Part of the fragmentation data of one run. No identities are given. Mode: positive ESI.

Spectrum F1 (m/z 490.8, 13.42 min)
(491.1,21) (482.0,8) (462.1,35) (390.7,4) (378.7,100) (349.5,21) (334.7,4) (298.1,3) (283.8,6) (266.7,69)

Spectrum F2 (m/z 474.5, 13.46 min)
(474.8,37) (465.4,3) (456.3,20) (435.0,18) (394.6,12) (383.9,25) (380.0,88) (379.3,48) (376.0,7) (369.0,4) (366.2,50) (365.1,21) (362.8,48) (358.2,3) (352.4,100) (351.0,13) (350.0,8) (348.4,32) (334.4,41) (322.4,9) (316.7,6) (222.2,11)

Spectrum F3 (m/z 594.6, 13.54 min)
(585.7,100) (568.4,43) (553.1,65) (552.2,54) (551.1,18) (522.3,67) (521.2,40) (461.1,96) (396.8,23) (364.8,23)

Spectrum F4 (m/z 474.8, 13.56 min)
(474.8,95) (471.0,12) (456.1,17) (438.7,31) (397.8,40) (394.4,100) (391.0,19) (384.2,48) (380.2,15) (379.1,36) (378.0,27) (366.9,30) (362.6,45) (352.4,94) (351.7,79) (350.3,17) (334.4,100) (331.8,51) (268.6,68) (250.4,25) (228.7,22) (222.7,44)

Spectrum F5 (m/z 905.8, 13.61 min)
(889.3,14) (872.0,21) (839.3,13) (830.7,4) (600.7,5) (589.0,6) (567.9,5) (502.6,9) (446.3,5) (428.7,100) (386.7,9) (358.5,38) (354.8,34) (340.7,8) (326.0,3) (324.9,10) (284.6,3)

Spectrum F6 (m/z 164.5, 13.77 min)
(154.7,13) (150.3,100) (149.5,21) (146.3,19) (135.7,6) (132.6,64) (131.7,4) (122.6,5) (118.7,6) (117.8,9) (107.7,10) (104.6,24) (102.5,14)

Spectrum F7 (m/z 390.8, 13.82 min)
(278.6,78) (260.5,19) (259.8,5) (166.6,50) (148.9,100) (112.7,3)

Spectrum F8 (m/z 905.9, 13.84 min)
(894.6,8) (868.1,4) (825.7,6) (769.6,4) (742.4,10) (692.8,3) (657.8,9) (650.8,4) (502.7,3) (459.7,5) (428.8,100) (386.6,3) (372.5,5) (358.7,21) (358.1,35) (354.7,28) (342.0,10) (340.9,13) (325.1,11) (298.4,6) (284.6,6) (280.9,2)

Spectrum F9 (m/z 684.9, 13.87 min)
(673.9,8) (662.6,12) (655.3,11) (640.8,7) (639.7,4) (610.5,8) (573.2,3) (429.8,31) (428.8,100) (372.3,3) (359.4,10) (358.8,12) (358.0,36) (354.6,4) (340.9,5) (284.4,4)

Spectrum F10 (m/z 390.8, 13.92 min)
(278.7,84) (277.9,5) (260.4,21) (259.5,3) (166.6,58) (148.8,100) (112.5,3)

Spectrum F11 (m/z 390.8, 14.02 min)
(278.6,72) (260.3,19) (166.7,39) (165.8,2) (148.8,100) (112.5,4)

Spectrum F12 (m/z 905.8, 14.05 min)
(887.8,3) (866.6,4) (746.0,3) (509.1,5) (502.7,5) (460.3,8) (458.7,13) (428.7,100) (428.1,13) (414.9,9) (394.9,3) (385.3,3) (372.5,7) (368.6,4) (358.5,60) (354.7,28) (341.6,3) (340.9,10) (325.0,9) (298.2,9) (284.7,4) (281.0,3)

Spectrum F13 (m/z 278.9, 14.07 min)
(278.8,80) (264.3,22) (260.6,21) (259.9,2) (247.0,8) (219.8,3) (210.6,2) (208.6,43) (204.3,100) (174.7,9) (166.7,25) (148.8,42) (111.8,6)

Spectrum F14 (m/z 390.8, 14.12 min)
(278.6,75) (277.9,2) (260.2,16) (180.5,3) (166.7,55) (166.0,3) (148.9,100) (112.4,2)

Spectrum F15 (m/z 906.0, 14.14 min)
(895.0,4) (884.4,6) (796.2,9) (762.3,6) (667.6,8) (502.7,9) (460.2,5) (428.7,100) (389.3,4) (386.5,6) (384.1,9) (372.7,11) (372.0,16) (368.7,10) (358.5,68) (357.8,13) (356.3,7) (354.7,28) (340.5,9) (325.0,6) (298.3,10) (284.5,12)

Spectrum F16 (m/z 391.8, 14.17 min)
(278.6,100) (260.3,48) (166.6,43) (148.9,94) (112.6,5)

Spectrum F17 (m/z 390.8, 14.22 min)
(278.6,85) (260.3,17) (166.6,49) (148.9,100) (112.6,4)

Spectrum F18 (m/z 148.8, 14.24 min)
(148.8,60) (134.4,33) (133.5,3) (130.5,3) (116.5,100) (104.6,5) (72.5,4)

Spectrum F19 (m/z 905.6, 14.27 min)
(887.1,9) (883.6,4) (876.8,6) (763.5,5) (502.5,5) (460.2,3) (428.6,100) (427.8,4) (415.0,5) (372.4,12) (358.4,57) (356.2,8) (354.8,28) (341.8,10) (324.6,3) (298.6,3) (257.8,5)

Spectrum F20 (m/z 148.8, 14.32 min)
(148.8,77) (139.8,7) (134.4,35) (131.0,3) (120.6,4) (116.5,100) (101.7,5) (92.8,3) (72.6,2)

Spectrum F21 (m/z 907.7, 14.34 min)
(889.7,9) (888.4,10) (873.3,5) (833.3,5) (830.0,20) (576.9,5) (430.7,26) (429.8,93) (428.7,100) (372.4,10) (360.5,6) (359.3,25) (358.4,62) (356.8,15) (355.7,20) (354.7,32) (342.2,6) (340.9,7) (326.0,5) (325.1,22) (298.5,8) (269.0,6)

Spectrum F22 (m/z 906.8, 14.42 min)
(879.2,6) (736.4,2) (503.7,3) (502.6,8) (429.7,28) (428.7,100) (373.6,3) (367.6,3) (359.6,4) (358.3,36) (355.7,3) (354.8,29) (342.3,5) (340.9,5) (340.2,4) (325.8,3) (324.9,5) (298.4,13) (285.8,5) (284.6,3)

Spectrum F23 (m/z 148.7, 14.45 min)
(148.9,32) (134.4,27) (130.5,4) (129.8,3) (116.5,100) (72.5,4)

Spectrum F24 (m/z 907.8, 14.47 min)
(889.4,9) (860.2,6) (503.7,7) (502.7,14) (446.6,5) (430.8,17) (429.7,100) (428.7,64) (415.6,7) (369.6,7) (360.4,11) (359.4,13) (358.4,63) (356.7,10) (355.8,21) (354.8,22) (326.1,13) (324.9,6) (300.5,5) (298.5,14) (284.9,7) (281.6,10)

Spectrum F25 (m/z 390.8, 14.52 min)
(278.6,69) (277.9,3) (260.6,10) (260.0,12) (166.6,47) (148.8,100) (112.4,4)

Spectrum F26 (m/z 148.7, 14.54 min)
(148.8,36) (134.5,36) (130.5,2) (129.8,5) (116.5,100) (115.5,5) (102.6,12) (87.6,2)

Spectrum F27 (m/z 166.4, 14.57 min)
(166.7,20) (163.9,18) (152.5,30) (151.5,9) (148.6,100) (134.6,34) (133.4,9) (123.7,6) (122.5,5) (120.9,11) (119.9,22) (104.8,26)

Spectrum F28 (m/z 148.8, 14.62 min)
(148.8,70) (134.5,28) (133.0,4) (130.7,10) (129.8,7) (120.7,3) (116.6,100) (115.9,5) (104.8,3) (101.7,5)

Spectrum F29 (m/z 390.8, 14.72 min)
(278.6,90) (260.4,20) (259.2,2) (166.6,59) (148.9,100) (112.3,2)

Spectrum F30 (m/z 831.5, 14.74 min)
(831.1,30) (825.5,7) (810.7,12) (802.1,9) (730.4,9) (667.0,14) (622.8,14) (585.0,9) (545.8,71) (498.6,36) (428.9,89) (355.1,100) (298.2,49) (280.5,52) (269.0,26) (266.9,81)

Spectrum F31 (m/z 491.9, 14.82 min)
(492.1,76) (481.2,77) (476.2,84) (468.5,31) (462.1,20) (452.9,18) (431.8,47) (397.0,48) (395.9,17) (379.7,73) (378.8,73) (367.8,56) (335.3,58) (334.3,100) (323.6,27) (299.8,26) (294.8,26) (285.5,15) (262.4,36) (228.8,22)

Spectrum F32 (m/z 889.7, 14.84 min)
(872.7,59) (828.2,20) (797.2,44) (710.2,100) (704.3,83) (578.8,93) (531.4,91) (354.8,19)

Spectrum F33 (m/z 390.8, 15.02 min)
(278.6,72) (260.3,16) (180.7,2) (166.7,47) (166.0,2) (148.9,100) (112.4,3)

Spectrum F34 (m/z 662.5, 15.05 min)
(659.2,100) (652.8,89) (634.0,68) (594.8,44) (551.1,11) (440.7,58)

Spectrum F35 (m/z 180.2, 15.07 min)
(180.0,7) (162.6,100) (159.7,9) (148.9,17) (147.6,25) (134.6,5) (132.7,27) (123.9,15) (106.8,10)

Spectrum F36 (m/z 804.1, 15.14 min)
(804.0,24) (787.1,4) (786.0,3) (770.9,4) (674.6,5) (413.0,100) (300.8,12) (298.9,3)

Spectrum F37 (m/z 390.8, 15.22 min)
(278.6,79) (260.3,21) (259.3,2) (180.7,3) (166.7,50) (148.8,100) (112.7,3)

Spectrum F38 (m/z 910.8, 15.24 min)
(904.0,16) (873.7,9) (851.7,20) (790.9,23) (703.8,16) (695.1,24) (667.9,22) (664.0,40) (608.9,12) (591.3,22) (578.1,17) (520.5,13) (445.6,16) (431.5,100) (429.7,12) (428.8,27) (403.0,29) (386.1,19) (360.3,50) (359.3,49) (358.2,64) (325.9,62)

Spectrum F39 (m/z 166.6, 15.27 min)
(166.9,43) (152.5,39) (149.2,23) (148.5,43) (147.9,6) (140.7,7) (134.5,9) (133.7,14) (120.9,22) (119.6,100) (106.4,19) (105.6,18) (80.1,13)

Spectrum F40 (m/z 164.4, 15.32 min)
(162.6,45) (150.1,62) (149.3,42) (148.6,14) (146.6,72) (145.8,73) (137.2,81) (136.0,74) (133.6,51) (132.7,100) (131.6,75) (107.7,45) (106.6,34) (104.8,10) (89.7,34)

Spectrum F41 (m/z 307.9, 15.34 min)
(308.0,38) (290.7,100) (289.4,5) (281.2,11) (278.3,15) (261.6,14) (256.4,12) (237.0,5) (124.7,10)

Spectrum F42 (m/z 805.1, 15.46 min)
(805.3,5) (798.5,7) (795.6,6) (786.9,4) (775.1,2) (760.9,5) (744.6,15) (684.9,9) (673.7,6) (657.3,5) (571.4,5) (414.1,40) (413.0,100)

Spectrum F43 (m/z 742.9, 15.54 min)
(743.0,65) (725.2,34) (724.4,5) (714.8,24) (711.0,45) (705.2,37) (632.8,41) (564.7,33) (497.6,39) (384.6,18) (370.2,100) (352.9,88) (195.4,10)

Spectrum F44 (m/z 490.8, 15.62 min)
(476.2,10) (472.7,6) (469.5,7) (468.7,9) (459.1,3) (454.3,14) (444.7,6) (410.4,19) (402.4,8) (400.2,2) (393.8,7) (380.1,5) (378.6,100) (362.4,8) (359.6,3) (313.2,2) (282.9,3) (266.6,19) (262.7,3) (248.7,3) (230.6,3) (228.7,11)

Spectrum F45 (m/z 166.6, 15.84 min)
(166.8,77) (152.5,4) (151.5,8) (148.6,67) (138.7,5) (134.5,88) (133.4,21) (132.6,13) (130.3,3) (124.5,10) (122.6,4) (120.8,37) (120.0,100) (108.6,12) (106.7,16) (105.1,20)

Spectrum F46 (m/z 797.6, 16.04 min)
(798.0,25) (770.4,35) (765.1,55) (667.5,100) (557.9,20) (539.0,21) (518.8,16)

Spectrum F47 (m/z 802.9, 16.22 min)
(785.1,45) (784.1,5) (773.9,100) (769.4,19) (743.8,10) (742.8,9) (711.9,76) (676.5,32) (663.5,25) (636.9,29) (544.2,45)

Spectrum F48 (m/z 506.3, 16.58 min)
(506.0,63) (502.2,44) (491.9,82) (487.5,24) (477.9,17) (476.8,11) (460.9,46) (460.0,13) (456.9,15) (439.0,23) (420.1,18) (403.5,26) (399.1,19) (394.7,10) (383.6,63) (360.5,43) (342.7,28) (334.5,21) (326.7,100) (300.7,43) (280.8,9) (229.5,39)

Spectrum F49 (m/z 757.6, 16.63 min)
(758.0,24) (757.3,80) (725.3,17) (710.8,12) (700.1,16) (685.0,34) (608.4,18) (594.4,26) (565.1,12) (502.8,41) (428.5,32) (414.9,43) (399.2,32) (358.7,24) (344.4,26) (298.3,100) (294.8,25) (284.7,34) (281.8,29) (280.9,59) (266.9,15) (249.0,19)

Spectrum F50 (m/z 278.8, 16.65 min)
(278.9,4) (271.0,6) (262.2,2) (260.7,10) (250.4,4) (222.5,4) (204.5,100) (203.6,13) (168.3,2) (166.7,18) (148.8,75) (115.9,7)

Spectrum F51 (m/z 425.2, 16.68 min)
(416.1,6) (410.8,100) (409.8,52) (394.7,14) (394.1,11) (380.9,19) (379.1,33) (363.1,63) (347.5,58) (295.9,28) (288.5,12) (260.7,24)

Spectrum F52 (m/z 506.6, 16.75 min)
(506.8,8) (496.6,25) (491.0,5) (489.9,4) (488.9,10) (485.8,12) (482.3,9) (479.0,11) (461.0,65) (438.8,13) (394.5,20) (393.8,18) (392.7,11) (361.8,34) (348.9,60) (347.1,9) (344.5,28) (334.8,7) (305.1,7) (256.8,13) (255.8,100) (148.9,7)

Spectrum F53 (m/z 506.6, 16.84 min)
(506.2,55) (505.0,62) (494.8,20) (493.9,35) (491.6,100) (487.9,51) (474.1,39) (461.0,28) (444.4,21) (441.9,79) (427.1,29) (390.1,19) (387.1,58) (382.3,26) (362.1,66) (361.4,75) (349.4,16) (334.2,57) (312.8,47) (292.9,19) (277.6,50) (240.2,48)

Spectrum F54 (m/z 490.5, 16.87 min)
(471.9,3) (455.2,6) (445.1,4) (410.5,2) (409.6,17) (408.8,7) (401.9,8) (395.9,4) (394.8,5) (380.9,18) (378.7,100) (378.0,12) (360.7,4) (342.6,4) (340.8,4) (328.2,6) (298.5,6) (284.0,4) (266.6,50) (265.3,3) (248.5,10) (245.8,5)

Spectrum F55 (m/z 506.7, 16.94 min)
(497.1,15) (477.6,81) (474.9,49) (457.5,71) (449.2,16) (443.5,42) (425.9,100) (411.5,29) (406.7,9) (405.6,9) (398.4,7) (394.8,25) (393.5,16) (382.6,8) (376.6,29) (360.7,100) (350.0,18) (315.1,7) (295.4,37) (264.9,22)

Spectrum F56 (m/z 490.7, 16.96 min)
(461.1,6) (459.1,9) (436.8,3) (423.0,13) (409.8,17) (397.1,4) (395.2,5) (394.2,11) (378.6,100) (377.5,7) (376.5,4) (371.8,3) (371.0,4) (364.9,7) (355.6,4) (351.0,7) (333.5,4) (310.7,11) (284.4,6) (266.6,53) (248.5,4) (228.6,4)

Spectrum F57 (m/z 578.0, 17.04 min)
(578.1,100) (573.5,14) (572.1,17) (568.4,6) (564.7,8) (561.6,11) (552.1,9) (550.6,18) (548.5,8) (546.0,10) (539.1,11) (535.0,11) (531.0,15) (523.6,12) (490.5,19) (459.0,7) (433.1,10) (409.8,6) (399.2,23) (382.0,7) (377.9,16) (270.6,12)

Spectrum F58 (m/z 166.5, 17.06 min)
(166.9,32) (164.3,6) (152.4,58) (151.6,20) (148.8,100) (134.5,19) (133.8,51) (132.8,4) (122.7,11) (120.8,7) (119.7,20) (104.8,14) (96.9,7)

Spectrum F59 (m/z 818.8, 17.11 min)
(808.7,70) (800.9,23) (792.3,40) (785.7,100) (773.1,67) (771.2,20) (767.8,14) (764.9,66) (567.0,61) (462.3,8) (449.1,22) (394.4,36) (299.7,74) (260.5,72)

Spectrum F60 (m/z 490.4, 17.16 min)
(488.7,16) (466.9,10) (461.3,15) (455.1,6) (445.6,8) (438.8,7) (412.9,9) (410.1,29) (408.1,6) (395.6,8) (378.7,88) (378.1,30) (376.3,6) (368.2,7) (354.5,8) (348.6,8) (337.3,7) (311.0,8) (284.0,12) (281.2,6) (266.5,100) (246.9,7)

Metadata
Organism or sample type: Pseudomonas aeruginosa
Instrument: LCQ Advantage
Sample: treatment: untreated; strain: PA14
Dataset: Biofilm inhibitor taurolithocholic acid alters colony morphology, specialized metabolism, and virulence of Pseudomonas aeruginosa
